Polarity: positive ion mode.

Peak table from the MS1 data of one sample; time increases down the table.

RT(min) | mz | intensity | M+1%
1.88 | 148.062 | 1.3e1 | -
1.88 | 230.162 | 8.1e0 | -
1.88 | 131.046 | 7.4e0 | -
1.89 | 189.958 | 3.5e1 | -
1.89 | 143.127 | 6.1e0 | -
1.89 | 275.023 | 4.3e1 | -
1.89 | 409.006 | 1.8e1 | -
1.89 | 347.057 | 1.7e1 | -
1.90 | 260.168 | 3.6e1 | -
1.90 | 172.000 | 9.1e0 | -
1.90 | 115.045 | 4.1e0 | -
1.92 | 248.137 | 6.1e0 | -
1.93 | 169.015 | 2.9e1 | -
1.93 | 112.965 | 7.1e0 | -
1.93 | 100.506 | 4.1e0 | -
1.94 | 322.092 | 2.5e1 | -
1.96 | 260.166 | 3.3e1 | -
1.97 | 128.952 | 2.6e1 | -
1.98 | 137.066 | 2.5e1 | -
1.98 | 916.328 | 2.3e1 | -
1.99 | 121.068 | 1.4e1 | -
1.99 | 175.116 | 7.1e0 | -
2.00 | 148.066 | 7.1e0 | -
2.00 | 649.228 | 2.7e1 | -
2.00 | 115.964 | 8.5e0 | -
2.00 | 325.130 | 8.1e0 | -
2.00 | 139.962 | 4.1e0 | -
2.01 | 307.088 | 2.2e1 | -
2.01 | 703.155 | 1.2e1 | -
2.02 | 128.957 | 3.6e1 | -
2.02 | 208.942 | 4.1e0 | -
2.03 | 116.073 | 3.4e1 | -
2.03 | 233.151 | 3.2e1 | -
2.05 | 112.961 | 9.1e0 | -
2.05 | 275.899 | 6.1e0 | -
2.06 | 127.039 | 6.5e0 | -
2.07 | 253.118 | 8.1e0 | -
2.07 | 184.984 | 5.2e0 | -
2.08 | 242.162 | 4.1e0 | -
2.11 | 115.971 | 1.0e1 | -
2.11 | 139.988 | 6.1e0 | -
2.11 | 201.131 | 6.1e0 | -
2.12 | 120.079 | 6.1e0 | -
2.13 | 306.047 | 1.0e1 | -
2.14 | 112.967 | 9.4e0 | -
2.16 | 112.961 | 1.0e1 | -
2.16 | 143.128 | 4.1e0 | -
2.16 | 120.084 | 5.1e0 | -
2.17 | 123.043 | 1.1e1 | -
2.17 | 125.967 | 3.0e0 | -
2.18 | 117.938 | 1.0e1 | -
2.18 | 111.981 | 9.8e0 | -
2.18 | 130.004 | 5.1e0 | -
2.19 | 110.022 | 8.1e0 | -
2.20 | 114.970 | 1.4e1 | -
2.20 | 575.156 | 4.1e0 | -
2.21 | 221.093 | 2.0e1 | -
2.21 | 166.089 | 1.2e1 | -
2.22 | 150.060 | 1.5e1 | -
2.23 | 201.959 | 5.1e0 | -
2.24 | 269.113 | 2.6e1 | -
2.24 | 158.007 | 1.4e1 | -
2.24 | 172.000 | 6.1e0 | -
2.24 | 163.084 | 3.0e0 | -
2.25 | 143.962 | 1.6e1 | -
2.27 | 151.102 | 2.2e1 | -
2.27 | 258.884 | 6.2e0 | -
2.27 | 139.971 | 6.1e0 | -
2.27 | 322.090 | 6.1e0 | -
2.28 | 114.977 | 1.7e1 | -
2.28 | 115.966 | 1.3e1 | -
2.29 | 186.962 | 3.5e1 | -
2.30 | 165.060 | 3.0e0 | -
2.32 | 189.122 | 3.8e1 | -
2.33 | 347.204 | 1.3e1 | -
2.33 | 241.889 | 8.1e0 | -
2.33 | 114.073 | 3.0e0 | -
2.33 | 132.101 | 1.2e1 | -
2.33 | 156.969 | 1.0e1 | -
2.33 | 102.021 | 7.1e0 | -
2.35 | 162.028 | 1.4e1 | -
2.35 | 236.953 | 7.1e0 | -
2.35 | 100.510 | 7.1e0 | -
2.36 | 139.041 | 2.3e1 | -
2.37 | 114.974 | 1.2e1 | -
2.38 | 141.063 | 3.0e0 | -
2.38 | 143.029 | 7.4e0 | -
2.38 | 111.518 | 4.1e0 | -
2.39 | 100.013 | 3.0e0 | -
2.40 | 179.051 | 3.6e1 | -
2.40 | 156.966 | 8.1e0 | -
2.40 | 126.955 | 4.1e0 | -
2.41 | 112.962 | 1.4e1 | -
2.41 | 110.016 | 7.1e0 | -
2.42 | 159.975 | 1.0e1 | -
2.42 | 103.077 | 1.0e1 | -
2.42 | 135.954 | 3.0e0 | -
2.43 | 121.085 | 2.6e1 | -
2.44 | 129.105 | 4.1e0 | -
2.44 | 187.063 | 4.4e1 | -
2.44 | 156.966 | 8.1e0 | -
2.45 | 170.050 | 6.1e0 | -
2.45 | 276.081 | 6.1e0 | -
2.45 | 114.074 | 5.1e0 | -
2.46 | 158.004 | 1.6e1 | -
2.46 | 130.051 | 4.1e0 | -
2.48 | 128.952 | 3.3e1 | -
2.49 | 163.091 | 4.1e0 | -
2.50 | 116.074 | 2.4e1 | -
2.50 | 111.988 | 1.0e1 | -
2.50 | 156.967 | 9.1e0 | -
2.50 | 161.969 | 8.1e0 | -
2.50 | 143.970 | 8.1e0 | -
2.51 | 189.960 | 3.3e1 | -
2.51 | 215.139 | 1.5e1 | -
2.52 | 247.967 | 4.3e1 | -
2.52 | 110.022 | 1.9e1 | -
2.53 | 241.883 | 1.0e1 | -
2.54 | 124.966 | 3.0e0 | -
2.55 | 193.933 | 5.1e0 | -
2.55 | 103.058 | 4.3e1 | -
2.55 | 120.788 | 6.1e0 | -
2.57 | 338.109 | 2.6e1 | -
2.57 | 114.973 | 2.0e1 | -
2.57 | 100.510 | 7.0e0 | -
2.58 | 186.962 | 3.2e1 | -
2.59 | 137.063 | 4.4e1 | -
2.59 | 179.071 | 3.4e1 | -
2.59 | 185.986 | 4.1e0 | -
2.60 | 111.021 | 2.6e1 | -
2.60 | 745.378 | 2.5e1 | -
2.60 | 143.964 | 1.1e1 | -
2.60 | 202.949 | 7.7e0 | -
2.62 | 115.965 | 1.0e1 | -
2.63 | 385.115 | 2.4e1 | -
2.63 | 290.179 | 1.7e1 | -
2.63 | 117.936 | 1.1e1 | -
2.63 | 369.091 | 9.1e0 | -
2.63 | 110.019 | 8.1e0 | -
2.63 | 100.011 | 4.1e0 | -
2.64 | 422.169 | 3.3e1 | -
2.64 | 126.967 | 4.1e0 | -
2.66 | 371.998 | 6.1e0 | -
2.66 | 124.954 | 3.0e0 | -
2.67 | 166.085 | 1.7e1 | -
2.67 | 362.191 | 1.0e1 | -
2.67 | 147.072 | 3.0e0 | -
2.68 | 130.009 | 6.1e0 | -
2.68 | 102.009 | 4.9e0 | -
2.70 | 422.169 | 3.1e1 | -
2.70 | 120.086 | 8.1e0 | -
2.71 | 117.963 | 5.1e0 | -
2.71 | 138.977 | 4.1e0 | -
2.71 | 129.957 | 4.1e0 | -
2.71 | 275.892 | 3.0e0 | -
2.72 | 202.957 | 7.1e0 | -
2.73 | 331.210 | 1.8e1 | -
2.73 | 169.981 | 1.1e1 | -
2.73 | 112.972 | 6.1e0 | -
2.73 | 262.866 | 4.1e0 | -
2.74 | 141.963 | 4.6e1 | -
2.74 | 173.131 | 2.1e1 | -
2.74 | 505.226 | 1.4e1 | -
2.74 | 100.510 | 8.1e0 | -
2.75 | 241.890 | 8.1e0 | -
2.77 | 254.091 | 2.4e1 | -
2.77 | 158.002 | 1.9e1 | -
2.77 | 459.236 | 4.1e0 | -
2.78 | 159.031 | 4.4e1 | -
2.78 | 274.181 | 1.8e1 | -
2.78 | 115.968 | 1.3e1 | -
2.78 | 103.040 | 1.0e1 | -
2.79 | 117.932 | 1.1e1 | -
2.81 | 422.167 | 2.5e1 | -
2.81 | 468.212 | 4.1e0 | -
2.82 | 128.953 | 4.3e1 | -
2.82 | 156.976 | 1.0e1 | -
2.82 | 186.960 | 4.1e1 | -
2.82 | 182.976 | 7.1e0 | -
2.83 | 100.508 | 8.8e0 | -
2.85 | 159.033 | 3.7e1 | -
2.85 | 331.005 | 3.0e1 | -
2.85 | 254.088 | 2.5e1 | -
2.85 | 103.041 | 8.1e0 | -
2.86 | 132.103 | 2.4e1 | -
2.86 | 111.983 | 1.1e1 | -
2.86 | 140.998 | 6.1e0 | -
2.87 | 114.975 | 1.6e1 | -
2.87 | 143.126 | 1.3e1 | -
2.87 | 411.192 | 4.1e0 | -
2.88 | 189.124 | 3.7e1 | -
2.88 | 143.117 | 1.2e1 | -
2.88 | 648.172 | 3.0e0 | -
2.89 | 129.953 | 4.1e0 | -
2.90 | 360.213 | 2.8e1 | -
2.91 | 171.994 | 7.1e0 | -
2.92 | 447.240 | 6.1e0 | -
2.92 | 102.018 | 4.1e0 | -
2.93 | 124.951 | 3.0e0 | -
2.93 | 112.964 | 1.2e1 | -
